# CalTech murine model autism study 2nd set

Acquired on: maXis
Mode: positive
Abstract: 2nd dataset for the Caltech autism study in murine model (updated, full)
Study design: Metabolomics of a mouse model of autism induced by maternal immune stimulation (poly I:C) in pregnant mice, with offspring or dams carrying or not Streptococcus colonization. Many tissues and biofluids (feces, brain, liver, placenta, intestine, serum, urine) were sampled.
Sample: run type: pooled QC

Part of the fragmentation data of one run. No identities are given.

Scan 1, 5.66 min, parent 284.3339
85.101 95
93.068 32
121.099 29
131.086 56
163.148 33
193.900 18
205.199 41
231.046 38
241.165 26
242.283 100
247.979 67
254.978 48
267.274 32
268.211 27

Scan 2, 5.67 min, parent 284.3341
81.071 13
123.115 10
126.953 10
139.078 12
149.136 8
187.148 8
195.109 8
201.005 8
210.926 4
214.957 8
251.207 10
260.992 7
265.014 10
267.217 8
268.984 10
280.998 7
284.336 100

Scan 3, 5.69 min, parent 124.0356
80.050 100
84.963 35
100.036 53

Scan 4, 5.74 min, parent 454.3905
85.029 24
169.023 12
291.118 7
293.289 6
340.283 7
343.187 15
355.131 7
360.365 7
361.211 8
370.946 10
384.238 7
388.031 7
400.037 6
400.853 6
417.223 6
423.739 6
442.740 6
454.393 100

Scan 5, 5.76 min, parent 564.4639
157.099 3
173.018 2
209.078 4
209.105 2
265.145 2
270.282 15
321.209 7
323.217 3
341.311 2
359.180 2
361.205 4
500.280 2
507.391 2
540.311 2
546.463 3
561.386 2
562.452 3
564.463 100

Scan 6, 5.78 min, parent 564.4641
106.051 2
158.110 3
169.078 2
175.114 3
209.081 3
265.146 3
270.279 12
288.287 2
321.208 6
322.214 7
337.214 2
359.168 2
368.961 2
369.101 2
522.317 2
558.076 3
562.353 4
564.463 100

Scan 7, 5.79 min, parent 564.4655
134.028 2
148.079 2
173.138 2
179.042 2
203.108 2
234.988 2
270.281 25
321.209 8
321.682 3
339.249 3
376.178 2
479.334 2
501.321 3
505.248 3
526.198 3
561.317 3
561.789 2
564.465 100

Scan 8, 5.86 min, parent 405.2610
113.002 4
184.059 4
200.117 4
239.232 4
255.141 4
310.317 6
312.706 4
313.737 4
331.224 8
334.687 4
343.165 4
343.219 6
344.195 4
349.223 6
363.828 4
396.270 4
403.750 8
405.266 100

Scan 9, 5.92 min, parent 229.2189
83.088 12
85.101 6
89.060 6
93.073 11
103.076 8
114.959 4
135.970 4
137.137 7
163.032 6
169.078 9
181.960 7
186.969 4
208.145 7
216.967 8
222.127 6
229.217 100

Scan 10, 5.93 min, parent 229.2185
83.052 8
85.099 9
89.062 18
97.067 6
101.060 12
103.074 10
110.045 10
164.964 7
167.967 6
175.044 5
181.963 5
186.959 6
186.983 12
204.970 5
205.996 6
209.120 5
221.221 7
229.218 100

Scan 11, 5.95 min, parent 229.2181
83.051 7
85.103 8
97.065 8
111.116 7
131.106 8
163.134 7
163.962 12
174.975 5
181.952 7
186.932 8
186.959 14
186.987 6
191.172 5
197.083 8
204.930 5
217.109 7
229.217 100

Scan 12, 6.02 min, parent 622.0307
209.958 6
245.933 7
248.985 6
251.927 6
274.088 7
310.912 6
311.949 7
337.334 6
351.959 7
393.970 6
400.977 6
432.992 6
455.989 18
459.249 6
558.009 6
619.363 10
620.383 7
622.029 100

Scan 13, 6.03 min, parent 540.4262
84.080 4
155.080 4
169.086 15
183.102 6
184.080 7
223.980 4
270.281 66
271.283 10
297.166 4
299.317 3
304.967 3
339.222 4
355.980 3
394.947 3
495.400 4
509.874 3
517.599 3
540.428 100

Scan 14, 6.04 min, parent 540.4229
169.086 9
197.082 3
224.993 2
270.278 28
271.285 12
272.290 3
272.996 3
278.995 3
355.076 3
371.856 3
406.973 3
439.539 3
479.322 3
494.765 3
503.069 3
514.532 3
537.333 3
540.426 100

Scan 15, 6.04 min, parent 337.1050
133.083 10
146.188 14
165.075 13
239.043 10
248.868 9
275.176 13
276.140 15
282.252 11
294.886 11
297.980 10
306.066 14
308.093 14
313.207 10
325.188 21
335.224 19
335.262 9
335.282 10
337.106 100

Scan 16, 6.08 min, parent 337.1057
123.030 14
135.934 7
157.018 6
193.133 8
196.027 9
203.007 7
204.004 9
219.175 8
223.032 6
259.005 8
279.303 13
291.243 5
301.973 9
303.145 6
320.295 6
331.212 7
335.149 9
337.107 100

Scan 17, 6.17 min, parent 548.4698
98.991 6
118.090 3
174.052 4
179.104 4
184.073 6
203.146 8
205.127 4
219.177 33
220.180 7
270.282 42
271.278 10
414.989 4
416.256 4
436.745 4
485.128 3
540.632 3
546.458 4
548.468 100

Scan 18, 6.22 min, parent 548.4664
120.088 3
133.067 2
151.066 3
184.075 4
203.146 8
219.174 45
220.179 7
270.281 54
271.287 7
288.291 5
349.087 3
401.789 2
409.290 2
425.290 2
447.027 2
485.978 2
521.605 3
548.470 100

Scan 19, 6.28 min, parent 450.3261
120.013 7
138.023 75
140.021 6
158.036 3
180.033 5
184.074 4
198.046 18
200.047 4
311.169 3
346.307 4
348.875 3
448.301 3
450.327 100

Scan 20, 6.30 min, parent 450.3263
138.022 100
140.020 8
198.044 10
450.325 99

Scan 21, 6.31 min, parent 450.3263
118.001 3
138.024 71
139.027 7
198.045 17
256.007 3
339.296 3
407.214 3
411.705 4
448.221 4
448.311 6
450.326 100

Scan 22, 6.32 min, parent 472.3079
140.067 21
141.075 17
160.001 12
172.961 6
193.986 7
220.030 8
251.054 15
293.994 6
297.147 9
303.230 8
307.107 8
336.691 7
363.172 18
398.795 6
419.243 14
446.967 9
470.337 8
472.307 100

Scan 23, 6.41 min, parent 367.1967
117.095 3
123.120 3
131.085 5
145.017 3
155.134 4
201.124 3
210.057 4
232.056 4
241.082 4
248.092 4
249.080 4
299.212 3
307.667 3
311.298 7
329.242 6
364.777 3
365.140 8
367.198 100

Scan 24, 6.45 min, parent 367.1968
79.054 5
130.999 3
151.109 4
197.050 4
198.054 3
201.166 3
244.072 3
249.078 4
252.940 3
280.265 3
282.089 3
293.241 3
311.293 12
329.246 5
349.242 3
365.136 5
365.266 4
367.195 100

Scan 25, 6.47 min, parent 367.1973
123.075 4
165.018 4
181.055 6
184.103 3
185.043 6
195.138 4
202.234 4
205.127 4
227.062 5
247.239 4
257.098 3
271.151 4
311.298 11
329.242 8
359.259 4
365.169 6
365.269 17
367.196 100

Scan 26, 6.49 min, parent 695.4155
184.076 8
219.175 3
300.268 2
367.194 28
368.198 8
396.261 2
403.742 3
476.248 3
575.298 2
612.328 5
613.355 3
641.333 8
642.332 5
679.657 2
691.908 2
692.484 3
693.401 2
695.414 100

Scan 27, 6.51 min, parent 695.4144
184.076 15
219.174 6
264.207 4
339.221 4
360.997 3
361.218 3
367.192 28
368.198 11
384.255 4
410.223 3
443.447 3
597.312 4
613.332 5
641.326 8
675.331 3
691.474 3
692.468 7
695.413 100

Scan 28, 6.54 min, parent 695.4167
156.925 4
184.074 16
201.000 4
264.246 4
301.189 5
327.945 4
331.217 5
343.190 6
365.274 6
367.190 8
374.323 4
613.347 4
641.355 5
642.311 6
663.540 4
692.506 4
693.417 9
695.414 100

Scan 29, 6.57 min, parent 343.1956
127.107 5
157.103 4
167.106 4
171.122 4
173.133 4
210.055 4
211.076 7
217.064 4
221.158 5
229.077 4
265.256 11
285.883 5
305.255 8
306.262 5
321.165 5
341.261 5
341.305 20
343.194 100

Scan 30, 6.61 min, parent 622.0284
143.084 4
204.973 4
205.958 6
331.213 5
337.098 4
349.981 5
361.216 7
408.765 4
411.985 6
413.976 9
450.299 5
467.749 5
477.999 8
522.957 5
539.985 7
619.364 14
620.405 6
622.030 100

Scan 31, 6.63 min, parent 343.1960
121.100 7
125.052 7
181.051 8
181.107 11
189.048 9
208.948 8
261.120 9
261.158 7
269.222 8
275.170 10
305.252 12
311.312 12
341.199 19
341.238 13
341.274 13
341.294 11
341.325 8
343.197 100

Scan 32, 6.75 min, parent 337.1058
97.100 8
124.047 9
140.981 11
156.004 6
157.018 6
182.999 7
204.883 8
226.250 5
240.968 11
241.107 10
261.147 6
289.955 9
313.333 9
319.303 9
327.068 14
335.217 20
335.341 6
337.103 100

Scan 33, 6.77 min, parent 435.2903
97.102 7
109.098 6
113.001 18
128.072 6
131.007 6
169.027 100
174.093 6
184.088 8
240.091 7
267.274 6
272.148 6
285.284 7
370.030 8
392.653 8
414.758 7
424.741 8
433.330 7
433.759 9

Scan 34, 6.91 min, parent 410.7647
80.947 10
86.093 13
86.906 12
109.101 14
124.999 24
303.185 19
331.195 16
331.221 12
332.220 10
339.225 16
343.199 100
344.206 29
361.209 34
362.210 15
371.845 11
381.753 17
384.223 11
410.768 63

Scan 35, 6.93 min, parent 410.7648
86.094 9
125.005 8
129.077 8
150.059 9
176.986 10
181.016 7
181.040 9
267.276 10
331.215 17
343.196 100
344.175 7
344.204 15
345.203 8
350.183 8
361.206 42
370.214 8
408.778 10
410.766 22

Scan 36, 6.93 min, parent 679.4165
125.000 2
150.111 1
184.073 6
219.177 3
220.179 1
323.193 3
324.194 2
335.160 1
376.160 1
377.229 1
450.693 2
467.369 1
478.328 1
560.319 1
675.647 1
676.424 3
677.409 6
679.419 100

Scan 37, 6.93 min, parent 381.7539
125.135 21
145.103 15
179.059 12
195.119 20
203.136 12
210.141 26
211.150 13
219.175 21
229.203 15
237.163 26
239.185 17
240.105 14
255.211 19
256.760 13
331.127 16
334.047 14
363.304 100
373.759 17

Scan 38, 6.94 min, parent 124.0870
106.029 75
124.088 100

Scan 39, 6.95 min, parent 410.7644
86.094 18
150.067 17
174.972 15
181.025 18
208.971 15
261.270 12
298.161 17
313.216 13
332.203 15
343.197 100
348.204 23
349.225 23
361.202 37
362.203 15
363.237 17
372.747 12
389.216 12
410.764 70

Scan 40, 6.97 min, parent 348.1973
203.147 20
219.176 64
220.180 5
259.168 5
263.132 5
285.813 3
291.123 3
309.140 3
309.171 3
317.144 4
335.156 29
336.150 3
337.161 3
348.198 100

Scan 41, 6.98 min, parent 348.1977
147.115 5
163.028 4
203.145 13
211.058 4
219.176 88
220.183 10
255.116 4
317.137 5
323.194 5
335.154 40
336.161 7
348.198 100

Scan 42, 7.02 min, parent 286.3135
94.068 9
151.147 10
204.135 7
247.111 9
268.304 10
284.299 8
286.311 100

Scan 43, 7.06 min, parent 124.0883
120.982 27
124.088 100

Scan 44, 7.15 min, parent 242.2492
84.081 7
85.101 9
109.103 6
197.108 14
204.919 7
224.243 8
242.253 100

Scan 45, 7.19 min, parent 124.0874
116.974 26
124.087 100

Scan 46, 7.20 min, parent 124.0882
102.966 18
124.087 100

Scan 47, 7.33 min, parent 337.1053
163.147 9
216.871 7
285.224 13
295.366 8
296.736 7
303.241 18
303.741 21
305.235 8
309.805 8
312.221 7
312.249 10
312.738 7
313.206 33
314.213 7
325.686 9
331.182 8
331.217 100
337.106 98

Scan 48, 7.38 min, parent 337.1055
107.085 6
151.152 6
189.163 6
200.146 9
216.869 7
256.910 7
257.249 17
293.197 6
303.719 16
305.745 7
309.863 7
314.202 8
331.219 34
332.225 15
333.032 6
335.226 9
335.258 6
337.107 100

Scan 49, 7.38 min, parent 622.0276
119.086 3
184.073 14
212.913 5
266.930 5
274.092 7
274.934 6
287.949 13
288.930 4
292.918 3
393.981 6
443.879 4
477.991 7
502.388 6
540.000 8
573.366 6
619.358 6
620.464 4
622.026 100

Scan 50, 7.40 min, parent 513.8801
163.016 31
184.073 20
239.243 60
257.254 25
258.248 20
303.189 25
311.194 30
313.213 28
331.215 85
339.225 29
385.757 100
387.248 22
394.762 53
395.265 61
395.773 23
451.311 30
476.317 37
478.330 97

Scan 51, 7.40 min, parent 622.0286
102.022 5
184.071 5
241.943 5
242.084 5
248.916 5
303.899 5
351.956 4
400.183 6
413.987 5
422.769 7
436.227 5
457.990 4
539.174 4
540.009 10
619.364 5
619.425 5
620.446 5
622.029 100

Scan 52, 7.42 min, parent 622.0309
98.860 6
169.012 5
179.974 5
184.053 5
184.076 12
191.003 5
245.935 11
289.940 6
321.196 5
393.976 5
456.993 5
475.991 12
494.010 6
499.760 5
540.004 10
618.540 5
619.376 8
622.029 100

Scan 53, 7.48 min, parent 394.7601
86.096 56
163.016 26
174.992 28
184.077 33
251.056 19
268.091 19
290.873 19
303.186 52
305.179 19
313.209 39
325.157 21
331.218 100
332.220 37
367.199 52
372.934 21
382.258 25
382.751 20
391.977 24

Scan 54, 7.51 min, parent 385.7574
95.022 22
163.016 19
181.027 50
293.180 32
303.186 57
311.144 19
311.188 31
312.188 19
313.241 20
321.194 21
329.203 92
331.214 100
332.216 18
339.219 42
350.239 23
357.230 41
383.274 28
385.760 37

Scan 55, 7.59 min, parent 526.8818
163.014 19
184.076 18
293.183 19
300.190 18
311.193 50
313.207 28
330.208 22
331.221 74
385.755 78
386.299 21
394.759 100
395.273 20
424.767 20
476.324 47
477.316 19
478.331 53
479.344 27
524.327 32

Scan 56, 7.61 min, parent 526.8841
180.953 21
311.192 85
312.196 32
314.202 32
329.200 34
330.207 25
331.215 100
385.754 76
386.258 58
394.762 65
395.262 33
395.760 23
476.322 27
477.325 39
478.331 70
479.327 43
524.830 34
525.374 21

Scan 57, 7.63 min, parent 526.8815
163.017 30
311.195 42
313.206 50
329.202 33
331.215 100
332.222 26
335.218 22
339.220 23
357.235 39
357.952 22
385.759 91
386.256 22
394.765 78
395.265 24
476.310 91
477.314 26
478.334 61
524.279 21

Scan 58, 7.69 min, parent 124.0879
116.969 18
124.085 100

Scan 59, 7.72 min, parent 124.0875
115.962 42
117.872 69
124.089 100

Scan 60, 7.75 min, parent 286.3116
104.062 7
116.969 8
127.071 12
139.111 8
212.975 5
217.894 13
251.907 12
267.265 20
269.255 8
279.897 10
284.294 16
286.312 100

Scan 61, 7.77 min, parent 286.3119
174.129 10
185.966 14
219.975 14
230.868 10
230.926 10
240.230 9
267.058 9
269.286 14
279.915 8
282.893 8
284.297 8
286.311 100

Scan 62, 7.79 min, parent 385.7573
83.088 11
86.102 12
109.102 51
125.001 24
127.113 12
163.018 33
197.095 8
258.130 12
303.188 18
311.190 50
313.205 30
314.237 8
329.204 29
331.217 100
332.222 25
338.359 9
339.219 13
383.273 14

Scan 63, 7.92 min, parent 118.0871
116.971 9
117.958 12
118.065 13
118.087 100

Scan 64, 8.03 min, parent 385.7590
118.089 17
163.017 20
180.963 15
185.187 13
211.823 12
289.842 11
303.192 25
311.191 79
312.198 12
313.201 33
329.207 36
331.219 100
340.218 12
357.230 16
367.336 18
383.277 28
383.315 12
385.760 19

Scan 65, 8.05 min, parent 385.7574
86.100 20
118.088 53
163.026 45
185.146 21
267.258 16
284.270 18
311.192 100
313.203 48
329.203 91
331.216 48
332.222 20
338.341 20
339.236 17
349.226 30
354.223 26
367.335 26
383.281 29
385.759 30

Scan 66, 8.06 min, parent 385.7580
81.067 20
85.097 14
118.071 16
118.088 31
133.976 16
163.016 28
177.935 26
293.174 27
311.188 76
313.208 34
329.113 18
329.190 34
329.214 40
330.209 34
331.217 100
332.218 41
339.222 27
385.755 37

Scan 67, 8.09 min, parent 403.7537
130.069 26
163.020 27
189.007 39
267.143 38
271.212 27
311.195 67
312.190 26
329.211 76
331.222 88
337.815 27
352.200 29
385.761 55
386.253 65
394.758 100
395.258 35
395.289 42
396.274 29
401.295 37

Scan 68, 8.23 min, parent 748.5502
121.099 5
125.004 5
146.983 15
184.074 100
185.078 10
389.309 28
478.320 6
571.486 7
603.533 11
604.535 31
605.543 22
606.555 8
695.458 7
730.525 6
745.553 7
746.526 11
746.565 14
748.542 21

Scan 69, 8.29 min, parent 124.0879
115.967 29
124.087 100

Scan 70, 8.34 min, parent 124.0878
115.964 13
116.968 16
124.090 100

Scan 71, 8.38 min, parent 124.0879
78.033 12
84.046 12
101.948 7
116.970 9
124.089 100

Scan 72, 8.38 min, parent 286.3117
139.005 7
156.894 11
174.986 6
203.888 7
212.879 15
235.891 7
243.883 5
251.895 8
253.905 8
269.269 7
284.296 7
286.310 100

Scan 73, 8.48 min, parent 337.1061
97.090 15
121.098 9
167.049 11
201.172 7
210.137 13
214.874 5
219.180 9
248.918 10
272.888 11
278.093 8
337.107 100

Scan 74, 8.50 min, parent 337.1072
193.195 5
243.886 7
292.848 16
303.184 5
312.934 8
321.320 7
337.107 100
